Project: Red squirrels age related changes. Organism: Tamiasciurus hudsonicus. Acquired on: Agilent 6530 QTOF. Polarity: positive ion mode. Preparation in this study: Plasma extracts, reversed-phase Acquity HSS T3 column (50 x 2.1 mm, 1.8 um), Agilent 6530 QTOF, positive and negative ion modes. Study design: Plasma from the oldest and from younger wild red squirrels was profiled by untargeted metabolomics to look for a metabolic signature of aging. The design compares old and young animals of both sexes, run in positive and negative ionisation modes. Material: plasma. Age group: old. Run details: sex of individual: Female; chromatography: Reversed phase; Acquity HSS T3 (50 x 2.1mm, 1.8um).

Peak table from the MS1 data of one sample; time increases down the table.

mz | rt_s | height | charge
429.753 | 1322 | 5.1e3 | -
692.416 | 1322 | 3.9e3 | -
592.362 | 1322 | 2.3e4 | 1
291.647 | 1322 | 1.9e4 | 2
646.375 | 1322 | 8.9e3 | 1
361.238 | 1322 | 8.8e3 | -
509.334 | 1322 | 6.8e3 | 1
551.317 | 1322 | 5.9e3 | 2
382.273 | 1323 | 2.4e4 | 1
260.639 | 1323 | 1.2e4 | 2
619.420 | 1323 | 1.0e4 | -
500.281 | 1323 | 9.0e3 | -
590.327 | 1323 | 7.1e3 | -
300.633 | 1323 | 5.0e3 | -
351.254 | 1323 | 4.5e3 | -
325.234 | 1323 | 7.6e3 | -
255.214 | 1323 | 5.7e3 | -
531.345 | 1323 | 5.0e3 | -
401.206 | 1323 | 4.8e3 | -
481.321 | 1323 | 4.7e3 | -
385.290 | 1324 | 2.6e4 | 1
307.228 | 1324 | 1.2e4 | 1
349.235 | 1324 | 9.0e3 | -
524.283 | 1324 | 8.2e3 | -
344.223 | 1324 | 4.1e3 | -
886.535 | 1324 | 4.1e3 | -
724.437 | 1324 | 9.5e3 | 1
719.466 | 1324 | 6.7e3 | -
491.319 | 1324 | 5.9e3 | -
372.228 | 1324 | 4.1e3 | -
908.530 | 1324 | 3.8e3 | 1
720.454 | 1324 | 3.8e3 | -
141.959 | 1325 | 1.3e4 | -
331.229 | 1325 | 1.1e4 | -
309.235 | 1325 | 5.1e3 | -
717.445 | 1325 | 4.8e3 | -
764.438 | 1325 | 4.5e3 | 1
387.251 | 1325 | 4.4e3 | -
527.322 | 1325 | 4.4e3 | -
184.985 | 1325 | 2.0e4 | 1
493.323 | 1325 | 1.3e4 | -
145.955 | 1325 | 9.3e3 | -
508.339 | 1325 | 9.1e3 | -
407.332 | 1325 | 7.7e3 | -
453.313 | 1325 | 4.1e3 | -
167.013 | 1325 | 4.1e3 | -
445.296 | 1325 | 3.9e3 | -
143.959 | 1326 | 2.3e4 | -
424.364 | 1326 | 1.2e4 | -
868.529 | 1326 | 1.2e4 | 1
846.547 | 1326 | 1.0e4 | 1
99.970 | 1326 | 7.8e3 | -
140.994 | 1326 | 7.2e3 | -
311.256 | 1326 | 7.1e3 | -
431.310 | 1326 | 6.9e3 | -
492.326 | 1326 | 6.9e3 | 2
746.431 | 1326 | 6.1e3 | -
116.986 | 1326 | 5.3e3 | -
780.460 | 1326 | 4.5e3 | -
738.422 | 1326 | 4.3e3 | 1
335.240 | 1326 | 4.3e3 | -
716.425 | 1326 | 4.1e3 | -
505.324 | 1326 | 3.9e3 | -
538.344 | 1326 | 3.8e3 | -
468.390 | 1326 | 2.6e4 | 1
866.517 | 1326 | 2.2e4 | 1
299.258 | 1326 | 1.5e4 | 1
451.361 | 1326 | 1.2e4 | -
864.504 | 1326 | 7.6e3 | 1
373.242 | 1326 | 7.4e3 | -
870.543 | 1326 | 7.2e3 | 1
696.400 | 1326 | 6.0e3 | -
778.449 | 1326 | 5.9e3 | -
684.408 | 1326 | 5.7e3 | 1
722.427 | 1326 | 5.3e3 | -
848.557 | 1326 | 4.9e3 | -
872.555 | 1326 | 4.6e3 | 1
862.517 | 1326 | 4.1e3 | 1
706.413 | 1326 | 3.8e3 | -
702.403 | 1326 | 3.8e3 | -
512.416 | 1327 | 1.9e4 | -
674.403 | 1327 | 7.2e3 | 1
892.558 | 1327 | 5.0e3 | -
983.646 | 1327 | 4.3e3 | 1
428.772 | 1327 | 4.0e3 | -
415.294 | 1327 | 3.9e3 | -
288.634 | 1327 | 2.1e4 | -
287.633 | 1327 | 1.1e4 | 2
983.637 | 1327 | 5.2e3 | 1
287.133 | 1327 | 4.6e3 | -
548.299 | 1328 | 2.2e4 | 2
807.961 | 1328 | 1.2e4 | 2
801.983 | 1328 | 9.1e3 | 2
549.797 | 1328 | 6.5e3 | -
546.796 | 1328 | 5.6e3 | -
806.962 | 1328 | 5.5e3 | 2
547.800 | 1328 | 4.9e3 | -
810.975 | 1329 | 1.3e4 | 2
819.961 | 1329 | 4.7e3 | 2
551.312 | 1329 | 2.1e4 | 2
560.299 | 1329 | 8.1e3 | 2
561.396 | 1330 | 2.3e4 | 1
556.440 | 1330 | 6.3e3 | -
634.372 | 1330 | 5.5e3 | 1
559.298 | 1330 | 5.1e3 | 2
563.314 | 1330 | 4.7e3 | 2
292.146 | 1330 | 4.5e3 | -
300.634 | 1330 | 3.9e3 | 2
291.647 | 1330 | 1.3e4 | 2
590.323 | 1330 | 6.4e3 | -
527.312 | 1331 | 2.1e4 | 2
500.277 | 1331 | 1.8e4 | -
377.238 | 1331 | 1.1e4 | 1
973.624 | 1331 | 1.1e4 | 1
503.306 | 1331 | 1.1e4 | -
605.421 | 1331 | 8.9e3 | 1
536.304 | 1331 | 7.6e3 | 2
786.976 | 1331 | 7.0e3 | 2
995.615 | 1331 | 5.2e3 | 1
399.220 | 1331 | 1.2e4 | 1
283.263 | 1331 | 9.7e3 | 1
774.976 | 1331 | 5.8e3 | 2
526.305 | 1331 | 5.7e3 | -
654.398 | 1331 | 5.6e3 | 1
184.074 | 1331 | 5.4e3 | -
525.296 | 1331 | 4.2e3 | -
515.313 | 1332 | 1.2e4 | 2
534.351 | 1332 | 8.6e3 | -
276.634 | 1332 | 5.5e3 | -
184.073 | 1332 | 5.3e3 | -
297.149 | 1332 | 5.1e3 | -
419.279 | 1332 | 4.5e3 | -
271.242 | 1332 | 3.9e3 | -
690.398 | 1332 | 1.7e4 | 1
293.247 | 1332 | 1.5e4 | 1
329.246 | 1332 | 1.2e4 | 1
833.588 | 1332 | 5.2e3 | -
917.609 | 1332 | 3.9e3 | -
844.531 | 1333 | 2.5e4 | 1
393.232 | 1333 | 2.2e4 | 1
868.548 | 1333 | 1.9e4 | 1
718.427 | 1333 | 1.5e4 | -
289.252 | 1333 | 1.3e4 | 1
463.305 | 1333 | 1.2e4 | 1
301.217 | 1333 | 1.1e4 | 1
830.545 | 1333 | 8.9e3 | 1
740.419 | 1333 | 8.7e3 | -
351.253 | 1333 | 6.5e3 | -
307.261 | 1333 | 6.5e3 | -
399.306 | 1333 | 5.8e3 | -
323.256 | 1333 | 2.0e4 | 1
530.326 | 1333 | 1.5e4 | -
410.258 | 1333 | 1.3e4 | -
722.427 | 1333 | 1.0e4 | -
305.248 | 1333 | 9.9e3 | 1
421.292 | 1333 | 9.3e3 | 1
736.435 | 1333 | 9.2e3 | 1
892.552 | 1333 | 6.9e3 | -
454.302 | 1333 | 5.9e3 | -
368.279 | 1333 | 5.8e3 | -
297.241 | 1333 | 5.7e3 | -
475.309 | 1333 | 5.4e3 | -
807.453 | 1333 | 5.3e3 | -
792.466 | 1333 | 4.9e3 | -
848.536 | 1333 | 4.9e3 | -
873.561 | 1333 | 4.3e3 | -
441.748 | 1333 | 4.0e3 | -
507.330 | 1334 | 1.7e4 | -
722.422 | 1334 | 1.0e4 | -
723.439 | 1334 | 8.7e3 | -
744.434 | 1334 | 8.3e3 | 1
480.342 | 1334 | 7.8e3 | -
776.441 | 1334 | 7.4e3 | 1
186.981 | 1334 | 7.1e3 | -
750.441 | 1334 | 6.8e3 | 1
353.177 | 1334 | 5.7e3 | -
862.519 | 1334 | 4.6e3 | -
143.959 | 1334 | 2.1e4 | -
415.317 | 1334 | 1.8e4 | -
375.250 | 1334 | 1.1e4 | -
145.955 | 1334 | 8.5e3 | -
141.959 | 1334 | 8.5e3 | -
832.552 | 1334 | 6.3e3 | -
353.267 | 1334 | 5.8e3 | -
766.443 | 1334 | 5.6e3 | 1
503.333 | 1334 | 5.2e3 | -
724.433 | 1334 | 4.9e3 | -
440.742 | 1334 | 4.9e3 | -
647.395 | 1334 | 4.4e3 | -
401.264 | 1334 | 4.0e3 | -
741.421 | 1334 | 4.0e3 | -
453.325 | 1334 | 3.8e3 | -
438.298 | 1334 | 3.8e3 | -
84.960 | 1335 | 2.0e4 | -
184.985 | 1335 | 1.9e4 | -
551.355 | 1335 | 1.7e4 | 1
613.371 | 1335 | 1.5e4 | 1
692.412 | 1335 | 1.4e4 | 1
874.571 | 1335 | 1.2e4 | -
471.344 | 1335 | 7.7e3 | -
345.240 | 1335 | 7.3e3 | -
529.353 | 1335 | 7.3e3 | -
872.557 | 1335 | 7.0e3 | -
99.969 | 1335 | 7.0e3 | -
140.995 | 1335 | 6.8e3 | -
762.448 | 1335 | 6.8e3 | 1
784.442 | 1335 | 4.6e3 | 1
898.530 | 1335 | 4.6e3 | 1
828.507 | 1335 | 4.6e3 | 1
710.414 | 1335 | 4.5e3 | 1
782.447 | 1335 | 3.9e3 | 1
317.243 | 1335 | 3.9e3 | -
347.258 | 1335 | 2.2e4 | 1
636.390 | 1335 | 2.1e4 | 1
595.380 | 1335 | 1.7e4 | -
720.420 | 1335 | 1.2e4 | -
638.397 | 1335 | 1.0e4 | -
513.355 | 1335 | 9.1e3 | 1
680.412 | 1335 | 9.0e3 | 1
705.406 | 1335 | 7.5e3 | -
277.216 | 1335 | 6.8e3 | -
742.426 | 1335 | 6.7e3 | 1
856.555 | 1335 | 5.7e3 | 1
804.467 | 1335 | 5.3e3 | 1
590.415 | 1335 | 5.0e3 | -
194.613 | 1335 | 4.7e3 | -
403.227 | 1335 | 4.6e3 | -
888.538 | 1335 | 4.4e3 | -
733.444 | 1335 | 4.2e3 | -
354.296 | 1335 | 4.1e3 | -
715.425 | 1335 | 4.1e3 | -
624.387 | 1336 | 2.5e4 | 1
790.555 | 1336 | 2.4e4 | 1
678.402 | 1336 | 1.8e4 | -
706.424 | 1336 | 1.6e4 | 1
689.392 | 1336 | 1.3e4 | -
734.426 | 1336 | 1.3e4 | 1
658.375 | 1336 | 1.1e4 | 1
704.413 | 1336 | 1.1e4 | -
882.543 | 1336 | 1.0e4 | 1
760.439 | 1336 | 9.1e3 | 1
719.437 | 1336 | 8.9e3 | -
640.412 | 1336 | 8.2e3 | -
468.347 | 1336 | 8.1e3 | -
382.292 | 1336 | 8.1e3 | -
746.431 | 1336 | 8.0e3 | 1
732.428 | 1336 | 7.3e3 | -
860.544 | 1336 | 6.1e3 | 1
774.446 | 1336 | 6.0e3 | -
890.534 | 1336 | 5.8e3 | -
892.533 | 1336 | 5.7e3 | -
660.388 | 1336 | 5.4e3 | -
714.408 | 1336 | 5.1e3 | -
343.225 | 1336 | 4.9e3 | -
729.423 | 1336 | 4.6e3 | -
702.415 | 1336 | 4.6e3 | 1
770.436 | 1336 | 4.6e3 | -
754.435 | 1336 | 4.5e3 | 1
894.543 | 1336 | 4.5e3 | 1
504.319 | 1336 | 4.4e3 | -
726.416 | 1336 | 4.3e3 | -
806.515 | 1336 | 4.3e3 | -
675.399 | 1336 | 4.2e3 | -
344.679 | 1336 | 4.1e3 | -
644.381 | 1336 | 4.0e3 | -
869.531 | 1336 | 4.0e3 | -
910.536 | 1336 | 3.9e3 | 1
871.541 | 1336 | 3.9e3 | -
435.306 | 1336 | 3.9e3 | -
618.350 | 1336 | 2.4e4 | -
263.237 | 1336 | 2.3e4 | 1
313.274 | 1336 | 1.8e4 | 1
396.206 | 1336 | 1.4e4 | -
355.228 | 1336 | 1.3e4 | -
664.388 | 1336 | 1.3e4 | 1
683.431 | 1336 | 1.2e4 | 1
688.392 | 1336 | 1.0e4 | -
694.423 | 1336 | 9.8e3 | -
814.552 | 1336 | 9.7e3 | 1
340.285 | 1336 | 9.3e3 | -
716.418 | 1336 | 8.5e3 | -
597.503 | 1336 | 7.6e3 | -
724.415 | 1336 | 6.9e3 | -
398.204 | 1336 | 6.1e3 | -
758.428 | 1336 | 5.6e3 | 1
730.422 | 1336 | 4.9e3 | -
686.399 | 1336 | 4.9e3 | -
898.539 | 1336 | 4.9e3 | -
245.227 | 1336 | 4.3e3 | -
916.530 | 1336 | 4.2e3 | 1
824.493 | 1336 | 4.0e3 | -
662.398 | 1336 | 4.0e3 | -
852.528 | 1336 | 3.9e3 | 1
494.321 | 1336 | 3.8e3 | -
666.397 | 1337 | 2.1e4 | 1
416.773 | 1337 | 2.0e4 | -
727.454 | 1337 | 9.0e3 | -
571.359 | 1337 | 5.2e3 | -
276.634 | 1337 | 1.1e4 | 2
297.147 | 1337 | 8.9e3 | -
277.632 | 1337 | 5.0e3 | -
275.634 | 1337 | 4.9e3 | -
524.800 | 1338 | 1.4e4 | 2
771.962 | 1338 | 1.4e4 | 2
765.984 | 1338 | 9.6e3 | 2
771.475 | 1338 | 7.7e3 | -
478.326 | 1338 | 7.4e3 | -
770.962 | 1338 | 5.3e3 | -
949.619 | 1340 | 8.7e3 | 1
454.293 | 1340 | 2.0e4 | 1
528.320 | 1340 | 9.6e3 | 2
173.132 | 1340 | 9.2e3 | -
567.852 | 1340 | 7.0e3 | -
776.482 | 1340 | 6.9e3 | 1
426.740 | 1340 | 3.8e3 | -
301.216 | 1341 | 1.8e4 | 1
634.370 | 1341 | 1.8e4 | 1
417.751 | 1341 | 1.7e4 | 2
255.211 | 1341 | 1.4e4 | 1
439.190 | 1341 | 1.2e4 | 1
480.311 | 1341 | 9.5e3 | -
540.325 | 1341 | 9.1e3 | 2
787.982 | 1341 | 4.5e3 | 2
280.657 | 1341 | 4.2e3 | -
858.579 | 1341 | 1.8e4 | 1
817.567 | 1341 | 4.9e3 | -
840.557 | 1341 | 4.6e3 | -
549.335 | 1341 | 4.0e3 | -
602.337 | 1341 | 3.8e3 | -
292.655 | 1342 | 1.1e4 | -
564.330 | 1342 | 7.8e3 | 2
504.316 | 1342 | 7.6e3 | 1
874.565 | 1342 | 6.1e3 | 1
466.768 | 1342 | 5.6e3 | -
301.640 | 1342 | 4.1e3 | -
707.426 | 1342 | 3.9e3 | -
341.266 | 1342 | 1.1e4 | -
708.435 | 1342 | 7.8e3 | 1
349.270 | 1342 | 5.4e3 | -
856.552 | 1342 | 5.0e3 | 1
764.459 | 1342 | 4.8e3 | -
326.650 | 1342 | 4.4e3 | -
447.309 | 1342 | 4.4e3 | -
646.402 | 1342 | 4.0e3 | -
698.400 | 1343 | 2.0e4 | 1
316.666 | 1343 | 1.7e4 | -
325.652 | 1343 | 8.5e3 | 2
357.241 | 1343 | 7.5e3 | -
141.959 | 1343 | 6.8e3 | -
618.362 | 1343 | 4.6e3 | -
726.419 | 1343 | 4.5e3 | -
332.678 | 1343 | 4.2e3 | -
672.399 | 1343 | 3.8e3 | -
385.292 | 1343 | 2.5e4 | 1
740.411 | 1343 | 2.1e4 | 1
143.959 | 1343 | 2.0e4 | -
184.985 | 1343 | 1.9e4 | -
720.440 | 1343 | 1.7e4 | 1
690.403 | 1343 | 1.6e4 | 1
84.960 | 1343 | 1.6e4 | -
750.448 | 1343 | 1.5e4 | 1
622.372 | 1343 | 1.5e4 | 1
668.410 | 1343 | 1.3e4 | 1
592.336 | 1343 | 1.2e4 | 1
864.505 | 1343 | 1.1e4 | 1
730.429 | 1343 | 1.0e4 | 1
714.411 | 1343 | 9.9e3 | -
816.564 | 1343 | 9.8e3 | -
145.954 | 1343 | 9.2e3 | -
760.442 | 1343 | 9.1e3 | 1
644.381 | 1343 | 8.9e3 | 1
742.425 | 1343 | 8.5e3 | 1
680.414 | 1343 | 7.8e3 | 1
186.981 | 1343 | 7.6e3 | -
772.440 | 1343 | 7.4e3 | 1
700.409 | 1343 | 6.7e3 | -
736.436 | 1343 | 5.9e3 | -
776.463 | 1343 | 5.7e3 | 1
738.444 | 1343 | 5.2e3 | 1
798.454 | 1343 | 5.1e3 | 1
784.446 | 1343 | 4.8e3 | -
900.525 | 1343 | 4.7e3 | -
882.529 | 1343 | 4.6e3 | -
287.237 | 1343 | 4.3e3 | -
728.421 | 1343 | 4.1e3 | -
786.458 | 1343 | 4.1e3 | -
696.406 | 1343 | 4.0e3 | -
701.425 | 1343 | 4.0e3 | -
630.370 | 1343 | 4.0e3 | 1
880.518 | 1343 | 3.9e3 | 1
269.228 | 1344 | 1.7e4 | 1
660.407 | 1344 | 1.1e4 | 1
694.425 | 1344 | 1.1e4 | 1
528.335 | 1344 | 1.1e4 | -
684.405 | 1344 | 1.1e4 | 1
834.576 | 1344 | 8.4e3 | 1
716.414 | 1344 | 8.0e3 | 1
99.969 | 1344 | 7.6e3 | -
758.446 | 1344 | 7.1e3 | -
335.256 | 1344 | 6.4e3 | -
